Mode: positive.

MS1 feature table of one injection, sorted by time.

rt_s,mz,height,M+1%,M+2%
425,111.985,2.4e1,-,-
425,479.144,2.0e0,-,-
426,102.088,4.1e0,-,-
427,113.019,4.1e0,-,-
427,374.298,3.1e1,-,-
427,117.941,7.8e0,-,-
428,307.096,2.6e1,-,-
428,257.194,2.4e1,-,-
428,405.168,4.1e0,-,-
428,713.397,1.6e1,-,-
428,303.885,7.1e0,-,-
429,112.962,1.5e1,-,-
429,715.360,1.0e1,-,-
429,360.280,1.9e1,-,-
430,194.577,5.1e0,-,-
430,163.040,1.0e1,-,-
431,126.956,6.1e0,-,-
431,112.524,5.1e0,-,-
432,111.522,5.8e0,-,-
433,675.237,7.1e0,-,-
433,112.019,3.3e1,-,-
433,241.887,1.2e1,-,-
433,112.957,8.0e0,-,-
434,139.015,4.1e0,-,-
435,1233.907,2.0e0,-,-
437,100.511,1.9e1,-,-
437,528.161,1.8e1,28,-
437,287.888,2.0e0,-,-
438,139.996,1.3e1,-,-
438,115.967,2.1e1,-,-
438,113.015,9.0e0,-,-
438,102.022,7.1e0,-,-
440,169.984,1.8e1,-,-
440,117.942,7.8e0,-,-
440,184.966,7.1e0,-,-
440,143.038,3.5e0,-,-
441,114.977,1.1e1,-,-
441,274.866,4.1e0,-,-
441,187.958,7.9e0,-,-
442,158.006,1.7e1,-,-
442,127.974,6.1e0,-,-
442,111.525,1.0e1,-,-
443,115.964,1.2e1,-,-
443,102.094,9.1e0,-,-
443,165.983,8.5e0,-,-
443,110.021,2.1e1,-,-
443,111.521,1.2e1,-,-
443,201.004,8.1e0,-,-
444,154.993,2.0e1,-,-
445,111.986,1.9e1,-,-
445,131.977,6.1e0,-,-
445,101.507,3.0e0,-,-
445,259.913,3.0e0,-,-
445,408.789,3.0e0,-,-
446,112.965,1.8e1,-,-
446,144.990,4.1e0,-,-
446,101.009,2.0e0,-,-
447,258.898,1.0e1,-,-
447,110.522,5.1e0,-,-
448,113.021,1.0e1,-,-
449,199.987,6.1e0,-,-
449,126.961,6.1e0,-,-
449,114.973,1.2e1,-,-
450,165.131,2.4e1,-,-
450,111.521,1.3e1,-,-
450,156.964,1.0e1,-,-
450,199.992,4.1e0,-,-
450,283.073,1.2e1,-,-
450,324.096,5.4e0,-,-
451,115.968,1.7e1,-,-
452,158.010,1.6e1,-,-
452,112.016,3.3e1,-,-
452,149.967,4.1e0,-,-
452,199.992,4.1e0,-,-
453,177.133,1.9e1,-,-
453,159.122,1.6e1,-,-
453,481.315,1.2e1,-,-
453,150.143,5.1e0,-,-
454,151.110,8.1e0,-,-
454,612.306,2.1e1,-,-
454,111.987,1.9e1,-,-
454,133.106,1.3e1,-,-
454,171.997,1.3e1,-,-
455,267.071,2.0e1,-,-
455,264.070,5.1e0,-,-
455,165.133,2.1e1,-,-
455,139.997,1.5e1,-,-
456,130.014,1.1e1,-,-
458,158.011,1.3e1,-,-
458,102.093,1.1e1,-,-
458,112.521,6.1e0,-,-
459,171.153,4.9e0,-,-
459,483.238,2.5e1,-,-
460,387.177,2.0e1,-,-
460,601.323,1.7e1,-,-
460,141.093,5.1e0,-,-
460,496.226,3.0e0,-,-
460,112.020,3.4e1,-,-
460,135.117,2.0e1,-,-
460,158.006,1.7e1,-,-
461,296.241,1.5e1,-,-
461,112.961,1.2e1,-,-
461,123.077,7.1e0,-,-
461,171.999,1.3e1,-,-
462,482.238,3.5e1,-,-
462,111.523,1.5e1,-,-
462,121.110,6.1e0,-,-
462,131.967,4.1e0,-,-
463,149.956,7.6e0,-,-
463,176.986,6.1e0,-,-
463,165.983,6.1e0,-,-
464,156.971,1.3e1,-,-
464,126.967,5.1e0,-,-
464,143.046,2.0e0,-,-
464,159.975,9.9e0,-,-
464,130.009,5.1e0,-,-
464,101.072,4.1e0,-,-
465,169.980,1.9e1,-,-
465,100.506,1.3e1,-,-
465,114.975,9.1e0,-,-
465,111.520,7.3e0,-,-
465,145.932,1.2e1,-,-
465,117.963,8.2e0,-,-
465,236.946,6.1e0,-,-
465,195.130,2.0e0,-,-
466,650.262,3.0e0,-,-
466,303.892,6.1e0,-,-
468,182.995,1.1e1,-,-
468,259.886,3.0e0,-,-
468,112.963,1.8e1,-,-
469,566.314,4.1e0,-,-
470,139.992,1.9e1,-,-
470,605.242,2.0e0,-,-
471,100.011,5.1e0,-,-
472,111.524,1.3e1,-,-
472,127.044,5.1e0,-,-
472,255.227,4.1e0,-,-
472,121.966,2.0e0,-,-
473,171.997,1.7e1,-,-
473,640.260,1.4e1,-,-
473,303.890,8.1e0,-,-
473,258.242,6.1e0,-,-
473,312.120,5.1e0,-,-
473,321.128,3.0e0,-,-
473,524.267,6.9e0,-,-
473,125.961,5.1e0,-,-
473,488.311,2.0e0,-,-
474,111.984,1.8e1,-,-
474,513.297,1.9e1,-,-
474,111.520,1.4e1,-,-
474,636.236,1.1e1,-,-
474,682.282,1.0e1,50,-
474,102.028,8.1e0,-,-
474,236.950,7.1e0,-,-
475,114.975,9.1e0,-,-
475,102.130,3.0e0,-,-
475,110.020,2.6e1,-,-
475,169.980,2.2e1,-,-
475,679.274,1.1e1,-,-
476,110.023,2.5e1,-,-
476,147.971,3.0e0,-,-
476,139.988,1.9e1,-,-
476,115.965,1.7e1,-,-
476,113.019,7.1e0,-,-
476,231.051,3.0e0,-,-
477,241.891,1.7e1,-,-
477,149.957,5.6e0,-,-
477,100.013,5.1e0,-,-
477,550.312,3.7e1,-,-
477,547.301,1.3e1,-,-
478,158.007,2.4e1,-,-
478,145.931,1.2e1,-,-
478,679.293,1.0e1,-,-
478,115.969,1.9e1,-,-
478,112.519,8.1e0,-,-
478,199.989,6.1e0,-,-
479,111.988,2.5e1,-,-
479,565.306,6.1e0,-,-
479,125.967,4.1e0,-,-
480,139.990,1.4e1,-,-
480,680.268,8.1e0,-,-
480,100.964,2.0e0,-,-
480,126.966,7.1e0,-,-
480,138.973,4.1e0,-,-
481,124.963,5.1e0,-,-
481,487.281,5.1e0,-,-
481,638.255,2.4e1,-,-
481,568.336,1.9e1,-,-
481,114.977,1.0e1,-,-
482,149.961,6.1e0,-,-
483,301.259,2.8e1,-,-
483,139.023,4.1e0,-,-
483,110.518,3.0e0,-,-
483,115.965,1.9e1,-,-
484,567.322,2.8e1,-,-
484,241.887,1.4e1,-,-
484,143.960,1.1e1,-,-
484,139.991,2.3e1,-,-
485,100.510,1.8e1,-,-
485,114.971,1.0e1,-,-
